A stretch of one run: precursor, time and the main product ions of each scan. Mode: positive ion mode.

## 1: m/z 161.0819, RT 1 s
Low abundance: 111.0555 108.0559 107.0607 105.0452 92.0499
Less abundant: 134.0712 121.0635 119.0605 96.0448 95.0608 79.0296
Abundant: 161.0820 120.0558 93.0451

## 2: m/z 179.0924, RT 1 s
Low abundance: 161.0821 120.0554
Less abundant: 179.0925 95.0607
Abundant: 137.0821

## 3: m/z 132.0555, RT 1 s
Low abundance: 82.0293
Less abundant: 132.0556 105.0451 80.0500
Abundant: 91.0295

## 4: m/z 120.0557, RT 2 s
Abundant: 120.0558 93.0452 79.0296

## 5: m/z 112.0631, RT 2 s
Low abundance: 95.0609 87.0542
Less abundant: 97.0400
Abundant: 112.0635 83.0609

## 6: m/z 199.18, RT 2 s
Low abundance: 163.1483 108.9772
Abundant: 199.1811 111.1170 100.0761

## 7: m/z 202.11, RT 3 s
Less abundant: 202.1085
Abundant: 179.0922 161.0820

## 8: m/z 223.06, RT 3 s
Abundant: 195.1219 89.0605

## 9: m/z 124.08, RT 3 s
Less abundant: 83.0503
Abundant: 83.0564 82.0530

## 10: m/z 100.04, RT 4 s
Low abundance: 83.0136
Less abundant: 82.0741
Abundant: 100.0397 85.0401 83.0863

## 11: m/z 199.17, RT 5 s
Low abundance: 90.0112
Less abundant: 83.0862
Abundant: 111.1172 100.0761

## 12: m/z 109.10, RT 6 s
Less abundant: 79.0549
Abundant: 109.1012 81.0704 81.0340

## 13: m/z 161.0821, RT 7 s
Low abundance: 111.0555 108.0559 107.0607 105.0451 92.0499
Less abundant: 134.0713 121.0635 119.0605 96.0448 95.0608 79.0296
Abundant: 161.0820 120.0558 93.0451

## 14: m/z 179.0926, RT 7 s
Low abundance: 173.9437 172.9519 142.9664 137.0820 126.9720 114.9486 102.9487 96.8967
Less abundant: 141.9593 137.9640 137.9230 96.9380
Abundant: 155.9746 155.9333

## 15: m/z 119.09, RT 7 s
Low abundance: 119.0912 97.0159 95.9443 94.9440 84.9603 83.9303
Less abundant: 94.0126 91.0546 77.9337 76.9336
Abundant: 85.0074

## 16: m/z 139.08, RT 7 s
Low abundance: 131.9743
Less abundant: 115.9643 113.9639 98.9617
Abundant: 116.9721

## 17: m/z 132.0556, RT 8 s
Low abundance: 122.0194 121.9663 118.9675 116.9729
Less abundant: 117.9597 113.9639 100.0147 90.9481 90.9037
Abundant: 115.9643 98.0076 97.0099 89.0024 88.0047

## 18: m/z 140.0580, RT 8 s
Low abundance: 129.9789 88.9528
Less abundant: 111.9686 98.9617
Abundant: 116.9722

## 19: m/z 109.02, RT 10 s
Low abundance: 88.0047
Less abundant: 95.0121 77.0017
Abundant: 86.0069

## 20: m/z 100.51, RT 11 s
Low abundance: 88.0047 76.9336
Abundant: 98.0076 89.0024

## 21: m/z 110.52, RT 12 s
Low abundance: 90.9481
Less abundant: 97.0099 96.0097 88.0046 77.9993
Abundant: 87.0045

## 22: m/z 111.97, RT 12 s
Low abundance: 107.0124 106.9633 97.0101 88.0046
Less abundant: 111.9685 88.9528
Abundant: 98.0076 89.0024

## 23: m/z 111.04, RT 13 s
Low abundance: 106.0152 79.0185
Less abundant: 87.0045
Abundant: 97.0099 88.0047

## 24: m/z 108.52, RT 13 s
Low abundance: 77.0016
Less abundant: 97.0101 95.0121 88.0048 85.0072
Abundant: 86.0069

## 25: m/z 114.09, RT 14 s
Less abundant: 108.9584
Abundant: 114.0915 90.9481

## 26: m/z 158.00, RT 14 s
Low abundance: 102.0920 78.9976
Less abundant: 129.9787 111.9686 97.0080
Abundant: 125.0026 106.9922

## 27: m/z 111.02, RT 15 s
Low abundance: 106.0152
Less abundant: 87.0045 79.0185
Abundant: 97.0099 88.0047

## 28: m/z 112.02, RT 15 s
Less abundant: 88.0048
Abundant: 98.0076 89.0025 88.9528

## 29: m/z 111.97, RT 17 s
Low abundance: 107.8560 97.0098 94.0654 88.0046 84.0812 84.0452
Less abundant: 106.9630
Abundant: 111.9687 98.0076 89.0024 88.9529

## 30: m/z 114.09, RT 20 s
Low abundance: 96.0811 79.0548
Less abundant: 108.9585
Abundant: 114.0915 90.9481

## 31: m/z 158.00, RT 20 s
Low abundance: 158.0030 102.0917 78.9975
Less abundant: 129.9792 111.9686 97.0079
Abundant: 125.0026 106.9922

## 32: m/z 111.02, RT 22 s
Low abundance: 106.0150 93.0704 83.0496
Less abundant: 87.0046 79.0185
Abundant: 97.0099 88.0047

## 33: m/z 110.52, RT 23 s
Low abundance: 90.9482
Less abundant: 97.0099 96.0097 88.0046 77.9992
Abundant: 87.0045

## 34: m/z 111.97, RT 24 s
Low abundance: 107.0128 106.9634 94.0296 88.0050 84.0813 84.0449 79.9970
Less abundant: 111.9686
Abundant: 98.0076 89.0024 88.9528

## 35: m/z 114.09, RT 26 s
Low abundance: 96.0811
Less abundant: 108.9586
Abundant: 114.0916 90.9482

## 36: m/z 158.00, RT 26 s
Low abundance: 102.0917 88.9526 78.9977
Less abundant: 129.9790 111.9686 97.0080
Abundant: 125.0027 106.9922

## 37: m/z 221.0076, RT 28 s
Low abundance: 221.0078 118.0356 90.9773
Less abundant: 202.9968 100.0248
Abundant: 197.9916 179.9809

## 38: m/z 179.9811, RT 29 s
Low abundance: 162.0760 156.9747 144.0645
Less abundant: 118.0353 82.0144
Abundant: 179.9804 100.0247

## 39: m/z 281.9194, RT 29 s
Low abundance: 273.2244 176.9986 150.0777 103.0637 98.9194 98.8810
Less abundant: 213.8437 212.8429 196.8680 120.0651
Abundant: 214.0060

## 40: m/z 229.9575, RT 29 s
Low abundance: 190.9731 151.9865 94.9509
Less abundant: 212.0911 212.0700 182.0809 171.0059 166.0860 162.0498
Abundant: 100.0760

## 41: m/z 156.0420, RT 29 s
Low abundance: 130.0629 112.0524 95.0609 83.0609
Abundant: 156.0420 110.0715

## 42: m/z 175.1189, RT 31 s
Low abundance: 157.1081 115.0870 114.1030 112.0872 112.0759
Less abundant: 158.0923 130.0975
Abundant: 175.1189 116.0708

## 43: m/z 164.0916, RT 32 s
Low abundance: 147.0889 146.0810 146.0447 118.0498 118.0349 102.0553 100.0760 100.0396 100.0247 88.0761
Less abundant: 118.0864 116.0708 102.0917
Abundant: 164.0918

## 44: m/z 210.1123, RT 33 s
Low abundance: 165.0544 164.1068 147.0437 146.0191 123.0440 83.0497
Less abundant: 101.0601
Abundant: 210.1122 110.0603

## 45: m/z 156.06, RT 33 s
Low abundance: 133.0344 95.0608
Less abundant: 156.0632 130.0629
Abundant: 110.0715

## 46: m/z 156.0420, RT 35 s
Low abundance: 147.0305 111.0206 95.0608
Less abundant: 133.0345 130.0630
Abundant: 156.0423 110.0715

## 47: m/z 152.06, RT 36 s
Low abundance: 134.0599 105.0036 87.9938 83.0149
Less abundant: 147.0309 128.0193 119.0359 111.0097 107.9601 106.0043 101.0254 100.0247
Abundant: 152.0567 129.0203

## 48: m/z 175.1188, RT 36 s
Low abundance: 165.0607 157.1084 151.9375 147.0498 129.1023 129.0746 118.0862 112.0871 112.0759 103.0242
Less abundant: 158.0923 130.0975
Abundant: 175.1188 116.0708

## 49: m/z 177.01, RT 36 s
Low abundance: 100.9912
Less abundant: 177.0069 167.0226
Abundant: 149.0121 131.0016

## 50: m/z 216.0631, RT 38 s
Low abundance: 210.9520 142.0357 84.9603
Less abundant: 210.9945 192.9835 188.0406 162.0250 160.0457 144.0144
Abundant: 216.0632 204.0351 186.0246 172.0448 170.0298

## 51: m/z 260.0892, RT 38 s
Low abundance: 242.1139 238.9231 236.9553 218.9480 200.1033 147.0769 146.0928 129.1024 86.0968 84.0816 75.9852
Less abundant: 147.1130
Abundant: 260.0891

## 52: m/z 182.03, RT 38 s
Low abundance: 156.9975 144.9973 119.0493 116.9664
Less abundant: 147.0439 130.9819 123.0440
Abundant: 165.0545 159.0130 136.0756

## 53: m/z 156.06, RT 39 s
Low abundance: 150.9694 147.0312 138.0748 133.0347 132.9588 128.0198 119.0184 111.0207 100.0250 95.0609
Less abundant: 130.0631
Abundant: 156.0636 110.0716

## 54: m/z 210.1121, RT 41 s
Low abundance: 187.0073 83.0497
Less abundant: 101.0601
Abundant: 210.1122 110.0603

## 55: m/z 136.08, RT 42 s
Low abundance: 118.0655 107.0495
Abundant: 119.0492 91.0547

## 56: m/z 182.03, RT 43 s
Low abundance: 159.0129 91.0546
Less abundant: 147.0439 123.0441 119.0492
Abundant: 165.0545 136.0756

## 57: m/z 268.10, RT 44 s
Low abundance: 132.1020
Less abundant: 268.1021 152.0566 137.0457
Abundant: 136.0618

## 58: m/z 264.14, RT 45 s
Low abundance: 210.1123 182.1174 132.1021 131.0577 86.0969
Less abundant: 218.1385
Abundant: 246.1333 228.1228 200.1279

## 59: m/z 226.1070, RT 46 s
Low abundance: 83.0496
Less abundant: 208.0964 108.0446 101.0601
Abundant: 226.1070 126.0550

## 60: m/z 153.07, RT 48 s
Low abundance: 130.0169 126.0552 125.0595 111.9686 110.0602
Less abundant: 136.0140 129.9858 128.0454
Abundant: 110.0352

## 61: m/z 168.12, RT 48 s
Low abundance: 133.0859 116.9665
Less abundant: 130.9819
Abundant: 151.0965 144.9974 89.0602

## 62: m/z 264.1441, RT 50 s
Low abundance: 188.0912 182.1176 132.1020 131.0577 86.0969
Less abundant: 264.1467 218.1387
Abundant: 246.1333 228.1229 200.1280

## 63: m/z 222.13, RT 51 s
Low abundance: 222.1332 194.1386 88.0762
Less abundant: 204.1228 160.0967
Abundant: 116.0708

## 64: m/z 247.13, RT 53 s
Low abundance: 229.1196 144.1026
Less abundant: 247.1331 230.1022 184.0967 130.0498 86.0970 84.0449
Abundant: 118.0864

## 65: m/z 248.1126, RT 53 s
Low abundance: 184.0973
Less abundant: 248.1151 202.1069 166.0860 102.0916 101.0237 100.0397 84.0813
Abundant: 230.1020 212.0913 148.0967 130.0863 118.0500 85.0653

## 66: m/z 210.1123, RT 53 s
Low abundance: 192.1011 165.0546 164.1071 164.0699 130.0169 122.0323 113.9638 83.0497
Less abundant: 101.0601
Abundant: 210.1122 110.0603

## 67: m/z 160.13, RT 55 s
Low abundance: 142.0860 141.9585 133.0521 129.9528 128.9508 124.0119 114.1280 90.9481 83.0497
Less abundant: 131.9743 101.0601
Abundant: 160.1331 113.9639

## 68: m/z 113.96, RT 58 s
Low abundance: 96.0812 86.0604
Less abundant: 108.9585 79.0548
Abundant: 113.9638 90.9481

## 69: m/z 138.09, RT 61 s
Low abundance: 133.0522 126.0439 120.0446 110.0606 96.9607 96.9383 95.0497 88.9689 84.9605 78.9502
Less abundant: 128.9508 121.0285 114.9711
Abundant: 138.0913

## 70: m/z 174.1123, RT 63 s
Low abundance: 156.0647 132.1020 106.0871
Less abundant: 128.1076 128.0709 113.0603 101.0604 100.0762 88.0762
Abundant: 174.1128 156.1019 114.0552 112.0759

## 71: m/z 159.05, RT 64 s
Low abundance: 130.9818 113.1075
Less abundant: 153.9558 125.9611 114.9717 107.9507 90.9481 88.9689
Abundant: 146.9612 135.9453 128.9508

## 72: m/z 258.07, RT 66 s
Less abundant: 240.0850 230.7528 164.0229 156.8217 129.0524 128.0018 101.0603
Abundant: 218.0698 194.0777 146.0124

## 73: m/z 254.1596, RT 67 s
Low abundance: 87.0446
Less abundant: 254.1614 191.0912 103.0391
Abundant: 209.1017 163.0963

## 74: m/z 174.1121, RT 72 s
Low abundance: 148.9762 128.1071 85.0659 84.0814
Less abundant: 156.1016 132.1023 128.0707 90.0555
Abundant: 174.1120 114.0552 112.0759

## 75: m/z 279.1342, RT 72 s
Low abundance: 251.0807 215.1392 114.0556
Less abundant: 262.1084 233.0700 167.0345
Abundant: 279.1334 149.0233 136.0757 116.0708

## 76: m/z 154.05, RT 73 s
Low abundance: 109.9592
Less abundant: 116.9663
Abundant: 154.0499 130.9819

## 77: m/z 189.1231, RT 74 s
Low abundance: 137.9873
Less abundant: 189.1234 165.9819
Abundant: 143.1179 132.1020 86.0969

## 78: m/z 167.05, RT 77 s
Low abundance: 143.9969 125.9861 115.9702
Less abundant: 149.0234 121.0844 102.9706
Abundant: 140.0341 84.9602

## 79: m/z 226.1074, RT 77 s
Low abundance: 208.0962 163.0966
Less abundant: 147.0439 123.0444
Abundant: 226.1059 165.0546

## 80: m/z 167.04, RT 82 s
Low abundance: 149.0231
Less abundant: 121.0843 84.9603
Abundant: 140.0341

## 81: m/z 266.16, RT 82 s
Low abundance: 242.8914 132.1022
Less abundant: 266.1592 248.1499 238.1644
Abundant: 204.1233 160.0968 116.0709

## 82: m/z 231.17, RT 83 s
Less abundant: 231.1697
Abundant: 86.0969

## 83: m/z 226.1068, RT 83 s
Low abundance: 119.0493
Less abundant: 147.0439 123.0443
Abundant: 226.1069 165.0546

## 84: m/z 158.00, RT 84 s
Low abundance: 156.0033 129.9789 112.0756 102.0920 78.9976
Less abundant: 111.9687 97.0080
Abundant: 125.0026 106.9923

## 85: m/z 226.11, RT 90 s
Low abundance: 185.0117 182.0169 119.0496
Less abundant: 226.1064 221.0332 203.0223 147.0439 123.0441
Abundant: 165.0546

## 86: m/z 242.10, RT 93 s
Low abundance: 200.9841 113.9640
Less abundant: 237.0060 172.9897 160.0966 154.9790 138.9839
Abundant: 242.0997 218.9949 198.0211 175.0051 156.9946

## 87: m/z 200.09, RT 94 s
Less abundant: 194.9433 182.0813 176.9713 153.9560 137.0596 135.9452 114.9718 88.9688
Abundant: 200.0906 183.0650 165.0546 158.9611 146.9612 128.9508

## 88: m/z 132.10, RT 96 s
Low abundance: 132.1017 122.0194
Less abundant: 113.9639 90.9482
Abundant: 86.0970

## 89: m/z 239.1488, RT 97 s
Low abundance: 195.1232 177.1121 151.0964
Less abundant: 239.1488
Abundant: 133.0860 89.0602

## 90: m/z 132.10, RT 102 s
Low abundance: 132.1020 122.0194 90.9038 89.0024
Less abundant: 113.9639 90.9481
Abundant: 86.0969

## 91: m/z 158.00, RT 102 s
Low abundance: 158.0031 129.9792 112.0755 102.0916 78.9977
Less abundant: 111.9684 97.0080
Abundant: 125.0026 106.9923

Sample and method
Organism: Homo sapiens
Mass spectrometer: Q Exactive
Sample: method: Q Exactive; material: feces
Study: AMG SeedGrant
Repository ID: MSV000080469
